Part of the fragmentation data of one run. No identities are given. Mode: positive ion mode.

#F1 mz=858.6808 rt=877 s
mass/charge	RelativeIntensity [%]
660.592	19
661.592	9
678.603	100
679.604	44
680.607	10
840.654	10
841.660	4

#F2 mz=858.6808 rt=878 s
mass/charge	RelativeIntensity [%]
660.592	16
661.595	8
678.602	100
679.606	47
680.606	9
840.656	13
841.659	5

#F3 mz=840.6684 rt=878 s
mass/charge	RelativeIntensity [%]
660.593	17
661.597	9
678.602	100
679.604	45
680.601	6

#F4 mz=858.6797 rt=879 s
mass/charge	RelativeIntensity [%]
660.594	23
661.596	12
678.603	100
679.605	47
680.603	7
840.653	11
841.662	5

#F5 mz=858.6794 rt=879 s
mass/charge	RelativeIntensity [%]
660.590	17
661.598	7
678.602	100
679.605	48
680.610	8
840.655	13
841.665	6

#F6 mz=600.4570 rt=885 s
mass/charge	RelativeIntensity [%]
179.072	5
197.081	8
207.064	5
225.078	100
226.081	12
281.140	48
282.141	10
299.151	5
411.274	25
412.278	8

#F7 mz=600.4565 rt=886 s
mass/charge	RelativeIntensity [%]
151.077	4
179.070	5
197.081	8
207.067	5
225.077	100
226.079	12
281.139	51
282.142	11
299.152	3
411.273	28
412.276	10

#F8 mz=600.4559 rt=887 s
mass/charge	RelativeIntensity [%]
151.077	4
179.072	6
197.082	8
207.065	3
225.077	100
226.080	13
281.139	33
282.143	6
337.203	3
411.274	22
412.278	4
467.337	4

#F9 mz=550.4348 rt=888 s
mass/charge	RelativeIntensity [%]
95.086	3
124.040	100
125.043	6
177.164	4
191.180	3
246.149	4
532.413	4

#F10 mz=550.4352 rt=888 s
mass/charge	RelativeIntensity [%]
124.040	100
125.043	7
177.167	4
246.150	4
532.412	5

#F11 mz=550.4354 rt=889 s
mass/charge	RelativeIntensity [%]
124.040	100
125.043	7
135.118	3
149.132	4
246.150	3
409.380	3
532.413	5

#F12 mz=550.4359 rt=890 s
mass/charge	RelativeIntensity [%]
124.040	100
125.043	7
135.119	4
137.133	3
177.165	4
246.152	5
532.412	6

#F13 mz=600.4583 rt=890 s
mass/charge	RelativeIntensity [%]
179.072	6
197.081	6
225.078	100
226.082	19
281.138	10
337.202	5
411.273	15
412.278	4
467.337	11
468.338	3

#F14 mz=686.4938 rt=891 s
mass/charge	RelativeIntensity [%]
205.087	4
233.082	4
251.093	47
252.096	8
269.103	88
270.105	11
308.152	5
309.153	3
311.113	11
325.165	100
326.168	17
381.227	8
437.288	15
438.290	4
497.308	11
498.307	3
609.431	9

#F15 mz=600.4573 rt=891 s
mass/charge	RelativeIntensity [%]
179.071	5
197.081	4
207.067	7
225.077	100
226.080	10
281.138	11
299.149	7
337.201	4
411.273	13
412.276	3
467.335	6

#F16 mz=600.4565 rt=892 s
mass/charge	RelativeIntensity [%]
161.061	3
179.072	6
197.083	4
207.066	11
225.077	100
226.080	14
243.088	4
281.139	23
282.140	3
299.149	17
411.272	17
412.275	5
467.334	5

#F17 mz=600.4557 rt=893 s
mass/charge	RelativeIntensity [%]
161.060	6
179.071	7
207.067	16
225.077	100
226.081	15
227.091	4
243.088	6
281.139	36
282.142	6
299.150	28
300.154	5
411.273	28
412.274	9

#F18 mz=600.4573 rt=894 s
mass/charge	RelativeIntensity [%]
161.062	6
179.072	6
207.068	16
225.078	100
226.080	13
227.090	3
243.087	7
281.140	44
282.145	7
299.151	37
300.154	6
411.275	36
412.278	8
523.398	4

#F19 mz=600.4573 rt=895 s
mass/charge	RelativeIntensity [%]
161.061	5
179.072	5
189.056	4
207.068	12
225.078	100
226.082	13
227.089	4
243.089	7
281.140	39
282.142	7
299.150	38
300.155	5
411.274	35
412.277	10

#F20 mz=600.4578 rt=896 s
mass/charge	RelativeIntensity [%]
161.058	5
179.072	6
207.067	11
225.078	100
226.081	11
227.090	5
243.088	4
281.140	32
282.143	7
299.149	35
300.152	6
411.275	29
412.278	8

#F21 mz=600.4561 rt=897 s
mass/charge	RelativeIntensity [%]
161.061	3
179.072	8
197.081	3
207.066	16
225.077	100
226.080	14
227.091	5
243.088	6
263.128	4
281.139	23
282.143	5
299.149	39
300.153	6
411.273	20
412.278	5

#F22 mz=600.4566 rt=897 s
mass/charge	RelativeIntensity [%]
161.060	4
179.072	6
189.057	3
207.066	11
225.077	100
226.079	12
227.087	4
243.088	3
263.128	3
281.139	17
299.148	35
300.152	7
411.273	17
412.276	4

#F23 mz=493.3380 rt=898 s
mass/charge	RelativeIntensity [%]
128.905	4
231.106	4
233.080	10
233.120	4
241.029	4
315.223	6
315.345	4
316.234	12
343.256	4
461.296	37
462.306	8
463.314	17
464.315	6
474.414	8
475.397	100
476.396	30
477.406	4
478.408	7
491.397	10

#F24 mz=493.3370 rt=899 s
mass/charge	RelativeIntensity [%]
139.074	3
143.093	4
152.999	4
155.024	5
157.026	4
171.022	7
186.095	6
200.859	4
203.110	11
218.912	4
231.105	6
232.103	7
234.087	3
292.887	5
343.226	6
360.146	4
368.909	4
378.191	4
379.797	4
437.298	5
461.294	34
462.299	11
463.316	13
474.422	6
475.393	100
476.398	27
477.395	19
478.393	3

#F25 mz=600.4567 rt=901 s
mass/charge	RelativeIntensity [%]
161.062	4
179.073	5
207.067	13
225.078	100
226.081	13
243.087	5
264.126	4
281.140	20
282.140	6
299.150	30
300.152	5
337.201	3
411.275	19
412.277	5

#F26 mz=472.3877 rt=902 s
mass/charge	RelativeIntensity [%]
109.101	4
135.119	4
165.093	25
175.077	5
189.094	4
203.182	3
205.124	8
217.126	13
219.140	3
231.140	4
423.327	100
424.330	37
425.335	3

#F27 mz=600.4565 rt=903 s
mass/charge	RelativeIntensity [%]
161.062	5
179.072	5
207.067	17
225.078	100
226.080	13
227.090	5
243.088	7
264.125	12
265.129	8
281.140	20
282.138	4
299.151	20
300.152	4
337.202	7
338.197	5
355.212	4
411.274	21
412.278	6
467.339	3

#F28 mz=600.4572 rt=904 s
mass/charge	RelativeIntensity [%]
161.061	4
179.073	4
207.068	17
225.078	100
226.081	11
227.092	7
243.088	7
264.127	18
265.129	7
281.141	22
282.141	7
283.140	4
299.151	19
300.154	4
337.204	7
338.203	5
339.204	5
355.210	3
411.276	27
412.277	7
523.406	4

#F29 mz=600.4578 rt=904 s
mass/charge	RelativeIntensity [%]
161.063	7
179.073	5
207.068	18
225.077	100
226.082	9
227.090	5
243.089	8
264.125	26
265.129	16
266.131	3
281.141	27
282.139	14
283.138	5
299.152	19
300.151	4
337.201	9
338.203	7
339.202	8
355.211	4
411.274	28
412.278	8
523.397	5

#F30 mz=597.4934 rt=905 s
mass/charge	RelativeIntensity [%]
163.115	4
190.123	5
192.140	8
207.068	3
225.078	18
262.110	12
264.125	100
265.128	15
280.119	5
281.138	8
282.135	35
283.135	4
299.149	4
313.184	3
336.182	7
338.197	38
339.203	8
411.276	4

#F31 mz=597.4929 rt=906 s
mass/charge	RelativeIntensity [%]
190.124	4
192.139	11
225.078	20
243.089	3
262.110	13
263.112	3
264.125	100
265.128	17
280.117	3
281.140	9
282.135	33
283.135	5
299.151	3
336.183	4
337.201	5
338.198	43
339.200	6
411.276	4
523.396	4

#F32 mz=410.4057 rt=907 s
mass/charge	RelativeIntensity [%]
95.084	3
109.101	16
111.119	5
121.103	3
135.119	8
137.135	5
147.118	3
149.131	3
155.110	9
163.149	4
173.118	7
177.165	6
183.139	3
189.169	5
191.180	13
205.201	5
219.213	3
221.191	4
259.248	3
357.352	7
375.362	26
376.366	7
393.373	100
393.433	3
394.379	34
395.374	7

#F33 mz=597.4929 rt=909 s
mass/charge	RelativeIntensity [%]
190.125	4
192.140	8
225.078	8
262.109	19
263.116	4
264.125	100
265.129	15
280.121	12
281.131	5
282.136	43
283.136	6
295.171	3
313.184	3
336.181	9
337.188	6
338.198	34
339.198	6
394.258	5

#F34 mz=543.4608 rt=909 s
mass/charge	RelativeIntensity [%]
88.089	17
149.142	14
163.112	15
183.123	9
199.111	9
206.191	9
209.130	8
213.093	9
213.209	8
227.939	8
229.129	9
245.121	12
251.184	9
255.126	8
257.231	9
267.179	12
291.266	9
295.174	25
298.809	8
313.178	100
314.188	33
352.825	9
409.369	8
425.365	9
441.290	12
504.392	9
518.218	8
541.412	15

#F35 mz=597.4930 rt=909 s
mass/charge	RelativeIntensity [%]
163.114	3
190.124	5
192.139	8
220.103	3
225.078	4
236.132	4
262.109	22
263.111	5
264.125	100
265.129	16
280.119	13
282.136	42
283.138	5
313.184	3
318.172	3
336.181	10
337.187	7
338.196	26
339.200	5
394.256	5
448.306	4

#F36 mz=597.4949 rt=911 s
mass/charge	RelativeIntensity [%]
190.123	5
192.142	11
236.128	5
262.109	19
263.114	5
264.125	100
265.128	16
280.118	10
281.127	5
282.134	37
283.138	5
318.172	4
336.183	8
337.191	5
338.195	32
339.199	4
394.260	3
448.303	4

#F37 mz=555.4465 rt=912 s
mass/charge	RelativeIntensity [%]
109.101	8
127.150	7
203.185	9
211.114	7
217.129	7
223.067	8
225.045	7
225.129	7
240.099	8
267.176	11
281.184	7
295.177	21
295.212	7
298.084	7
300.070	11
313.181	100
314.187	14
315.180	9
356.078	7
357.067	19
371.104	6
372.105	14
373.111	7
375.103	9
431.090	8
493.401	22
497.381	22
536.361	7

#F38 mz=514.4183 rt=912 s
mass/charge	RelativeIntensity [%]
109.065	5
181.051	63
182.054	7
199.062	31
200.066	3
255.125	100
256.127	16
367.248	13
368.250	4
497.383	9

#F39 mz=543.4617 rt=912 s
mass/charge	RelativeIntensity [%]
105.958	18
109.101	35
119.082	19
131.091	16
171.085	20
177.165	68
181.060	17
187.145	17
189.163	14
191.180	25
215.108	15
217.093	19
217.219	14
224.054	15
229.197	16
231.206	15
267.174	25
283.244	15
295.184	14
313.181	100
314.186	30
407.372	52
408.378	23
419.514	17
465.921	16
468.381	18
499.208	18
501.351	27

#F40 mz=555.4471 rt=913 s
mass/charge	RelativeIntensity [%]
94.879	7
118.081	7
135.069	9
163.112	13
185.079	9
187.156	7
203.148	11
211.115	16
223.062	8
255.229	8
265.136	8
267.171	10
268.184	7
281.178	17
283.167	11
295.171	18
302.265	8
313.181	100
315.194	10
356.063	8
357.070	18
372.092	12
493.403	71
494.407	34
495.401	20
497.379	19
553.444	11
553.477	10

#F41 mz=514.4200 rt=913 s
mass/charge	RelativeIntensity [%]
109.064	5
181.052	60
182.055	6
199.062	33
200.064	3
255.124	100
256.127	15
311.186	4
367.248	14
497.382	9

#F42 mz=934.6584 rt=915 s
mass/charge	RelativeIntensity [%]
219.176	9
259.171	15
415.176	17
438.503	7
471.237	25
472.241	8
527.299	58
528.302	18
581.238	17
582.241	6
583.361	14
619.289	5
637.299	42
638.302	14
639.425	12
675.351	9
693.362	65
694.366	29
695.365	5
731.415	17
732.415	8
749.424	100
750.427	49
751.428	12
805.487	32
806.489	16
861.549	9
862.552	5

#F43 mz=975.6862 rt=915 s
mass/charge	RelativeIntensity [%]
205.128	100
217.186	62
259.165	52
439.514	79
493.389	52
627.359	48
705.635	44
724.610	42
793.441	48
974.029	52

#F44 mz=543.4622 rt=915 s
mass/charge	RelativeIntensity [%]
71.083	15
74.096	17
123.124	16
131.089	18
133.088	14
143.089	15
149.129	17
177.162	24
179.095	37
182.102	13
189.174	22
193.098	14
203.057	20
209.096	14
217.201	18
222.106	23
227.123	13
236.906	23
250.236	16
295.177	16
299.727	18
313.181	95
314.186	24
424.328	24
425.380	100
426.382	26
486.415	14
543.465	15

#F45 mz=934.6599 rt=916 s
mass/charge	RelativeIntensity [%]
219.176	5
259.171	4
415.178	12
471.239	18
472.242	4
527.302	37
528.304	12
581.238	13
582.241	4
583.363	10
619.290	4
637.302	30
638.305	11
639.425	9
675.353	8
693.364	51
694.367	21
695.370	4
731.415	14
732.417	7
749.427	100
750.429	36
751.432	8
787.476	4
805.489	23
806.492	12
861.552	7
862.554	4

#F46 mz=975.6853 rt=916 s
mass/charge	RelativeIntensity [%]
205.126	100
459.198	59
718.355	41

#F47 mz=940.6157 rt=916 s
mass/charge	RelativeIntensity [%]
220.178	11
325.094	21
416.178	13
417.183	20
472.241	20
473.246	25
474.248	18
527.300	15
528.303	32
529.306	52
530.310	33
583.245	21
584.250	14
638.300	11
639.305	37
640.309	32
694.368	11
695.372	45
696.374	64
697.372	23
734.427	15
751.434	62
752.432	85
753.437	34
808.502	23
809.499	13
937.648	100
938.650	84

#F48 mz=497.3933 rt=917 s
mass/charge	RelativeIntensity [%]
109.064	8
153.055	4
181.051	100
182.056	11
199.062	74
200.065	6
255.125	75
256.127	15
311.186	7

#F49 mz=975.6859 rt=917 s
mass/charge	RelativeIntensity [%]
205.122	100
219.177	61

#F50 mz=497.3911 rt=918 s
mass/charge	RelativeIntensity [%]
109.062	4
113.132	3
137.061	3
181.052	100
182.055	10
199.062	73
200.067	10
255.124	37
256.129	7
311.190	8
312.193	3

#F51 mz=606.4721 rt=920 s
mass/charge	RelativeIntensity [%]
106.028	4
109.101	5
123.117	4
124.040	100
135.117	12
136.122	4
147.119	5
149.135	9
150.139	3
153.128	4
161.130	6
163.150	7
173.134	4
175.150	9
177.168	16
189.165	6
191.180	4
203.184	4
217.200	5
231.214	4
407.369	4
408.290	3
425.380	5
530.403	5
531.410	4
548.407	71
549.414	26
550.415	7

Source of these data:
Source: Euphorbia amygdaloides
Mass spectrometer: Maxis II q-TOF
Preparation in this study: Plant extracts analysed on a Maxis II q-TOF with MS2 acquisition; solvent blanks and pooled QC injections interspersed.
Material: stem
Data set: Various plant parts
